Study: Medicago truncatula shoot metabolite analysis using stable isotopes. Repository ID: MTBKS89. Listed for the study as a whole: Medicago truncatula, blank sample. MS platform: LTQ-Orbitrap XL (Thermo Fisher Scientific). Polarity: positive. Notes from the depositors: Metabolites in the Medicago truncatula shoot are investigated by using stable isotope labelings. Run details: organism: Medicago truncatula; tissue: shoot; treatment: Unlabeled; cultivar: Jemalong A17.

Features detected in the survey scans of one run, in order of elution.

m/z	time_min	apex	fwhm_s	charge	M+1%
234.097	17.42	5.8e5	10	1	10
424.182	17.42	3.2e5	8	1	19
335.124	17.42	3.0e5	10	1	17
375.117	17.42	2.2e5	10	-	-
419.119	17.42	1.3e5	8	-	-
256.079	17.42	1.1e5	10	-	-
388.124	17.46	6.7e5	12	1	18
551.247	17.46	1.6e5	8	-	-
289.082	17.46	1.2e5	8	-	-
228.051	17.49	6.0e5	10	1	9
223.108	17.49	1.6e5	8	-	-
394.135	17.52	3.6e5	10	1	17
399.090	17.52	1.1e5	10	1	16
326.134	17.55	1.3e5	11	-	-
218.139	17.55	1.1e5	7	-	-
655.177	17.58	5.9e5	9	1	28
338.218	17.58	5.7e5	9	1	16
482.148	17.58	5.4e5	7	2	48
127.039	17.58	4.5e5	11	1	5
273.097	17.58	4.1e5	9	1	15
617.230	17.58	3.7e5	7	1	25
636.204	17.58	3.3e5	7	-	-
183.042	17.58	3.0e5	11	2	14
963.289	17.58	2.9e5	7	1	37
347.066	17.58	2.8e5	13	1	12
310.187	17.58	2.7e5	7	1	12
347.074	17.58	2.6e5	9	1	13
661.194	17.58	2.5e5	9	1	25
414.198	17.58	2.3e5	7	-	-
539.162	17.58	2.0e5	7	-	-
249.061	17.58	1.8e5	11	-	-
557.172	17.58	1.8e5	7	-	-
397.171	17.58	1.7e5	9	1	16
315.142	17.58	1.6e5	9	-	-
113.096	17.58	1.6e5	7	-	-
947.324	17.58	1.5e5	7	-	-
384.151	17.58	1.2e5	11	-	-
662.288	17.58	1.2e5	7	-	-
403.057	17.58	1.1e5	11	-	-
335.072	17.58	1.1e5	11	-	-
